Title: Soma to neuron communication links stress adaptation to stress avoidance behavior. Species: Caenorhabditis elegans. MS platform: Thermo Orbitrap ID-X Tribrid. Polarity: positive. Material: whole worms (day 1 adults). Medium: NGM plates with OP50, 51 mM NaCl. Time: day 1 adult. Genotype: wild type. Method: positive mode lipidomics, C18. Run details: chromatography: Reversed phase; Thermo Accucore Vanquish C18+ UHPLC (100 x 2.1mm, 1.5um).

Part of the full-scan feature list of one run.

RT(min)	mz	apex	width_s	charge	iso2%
3.26	896.464	1.1e6	8	1	-
3.26	684.423	7.8e5	17	1	-
3.26	1001.657	6.1e5	8	1	-
3.26	608.393	4.6e5	11	1	-
3.26	522.380	2.7e5	9	-	-
3.26	377.326	2.6e5	32	-	-
3.26	416.373	2.1e5	11	-	-
3.26	345.191	1.8e5	150	-	-
3.28	1050.747	1.4e6	6	1	28
3.28	587.453	6.5e5	8	-	-
3.28	1043.703	5.3e5	6	1	-
3.28	648.387	4.3e5	14	1	-
3.28	580.408	3.3e5	8	-	-
3.28	594.376	3.2e5	15	-	-
3.28	443.334	2.3e5	18	-	-
3.28	734.460	2.3e5	12	-	-
3.28	696.424	2.1e5	23	-	-
3.28	560.312	1.9e5	6	-	-
3.31	1057.791	1.0e6	6	1	17
3.31	529.420	5.6e5	8	-	-
3.31	758.460	5.3e5	12	1	-
3.31	316.321	3.5e5	14	-	-
3.31	550.375	1.9e5	9	-	-
3.33	394.353	4.3e5	23	-	-
3.33	650.403	2.8e5	14	1	-
3.33	396.395	1.9e5	14	-	-
3.36	786.504	6.2e5	9	1	41
3.36	624.387	4.8e5	12	-	-
3.36	708.444	3.8e5	12	1	-
3.38	286.274	2.7e5	9	-	-
3.38	350.327	2.7e5	15	-	-
3.38	452.373	2.3e5	9	-	-
3.38	688.418	1.8e5	35	-	-
3.41	508.340	7.3e5	9	1	-
3.41	424.363	3.1e5	18	-	-
3.41	378.358	1.9e5	14	-	-
3.41	323.294	1.8e5	61	-	-
3.43	702.434	6.0e5	11	1	-
3.43	502.291	4.9e5	6	-	-
3.43	333.300	4.0e5	18	-	-
3.43	848.508	3.1e5	29	-	-
3.43	476.285	2.2e5	192	-	-
3.43	271.154	1.9e5	205	-	-
3.46	658.408	6.6e5	21	1	-
3.46	367.284	4.7e5	8	-	-
3.46	393.336	4.0e5	21	-	-
3.46	678.433	3.9e5	6	-	-
3.46	379.216	2.8e5	44	-	-
3.46	486.346	2.4e5	6	-	-
3.46	817.484	2.3e5	18	-	-
3.46	380.337	2.3e5	6	-	-
3.46	410.363	2.2e5	17	-	-
3.46	311.185	2.0e5	313	-	-
3.46	363.311	1.9e5	6	-	-
3.46	714.434	1.9e5	21	-	-
3.48	506.324	1.6e6	8	1	-
3.48	439.303	1.6e6	11	1	-
3.48	357.300	1.6e6	8	1	-
3.48	417.321	1.6e6	9	1	-
3.48	462.379	9.5e5	11	1	-
3.48	434.348	6.9e5	9	-	-
3.48	324.290	5.4e5	9	-	-
3.48	900.523	3.9e5	56	-	-
3.48	425.775	3.4e5	9	-	-
3.48	475.374	2.7e5	8	-	-
3.48	289.274	2.5e5	17	-	-
3.48	265.253	2.4e5	8	-	-
3.48	739.972	1.9e5	20	2	-
3.48	327.289	1.8e5	12	-	-
3.48	416.373	1.8e5	8	-	-
3.51	548.371	1.9e6	8	1	-
3.51	617.356	1.3e6	8	1	36
3.51	646.408	9.8e5	15	-	-
3.51	710.439	5.6e5	17	1	-
3.51	655.398	5.4e5	6	2	-
3.51	716.449	5.3e5	9	1	-
3.51	532.338	5.1e5	8	-	-
3.51	563.352	4.5e5	8	-	-
3.51	888.524	4.0e5	47	1	-
3.51	924.523	3.6e5	105	1	-
3.51	918.534	3.1e5	46	1	-
3.51	748.455	2.6e5	14	-	-
3.51	844.497	2.3e5	26	-	-
3.51	662.908	2.0e5	11	-	-
3.51	585.334	1.9e5	8	-	-
3.51	397.331	1.9e5	40	-	-
3.53	548.301	2.2e6	9	1	-
3.53	576.332	2.2e6	9	1	-
3.53	672.424	2.2e6	17	1	-
3.53	589.327	1.3e6	9	1	-
3.53	439.390	6.2e5	8	-	-
3.53	934.528	4.0e5	21	1	-
3.53	816.481	3.9e5	15	-	-
3.53	796.987	3.8e5	17	2	-
3.53	772.455	2.7e5	8	-	-
3.53	908.528	2.5e5	99	-	-
3.53	881.560	2.3e5	14	-	-
3.56	618.378	7.7e5	8	1	-
3.56	415.321	7.4e5	8	-	-
3.56	397.310	6.1e5	6	-	-
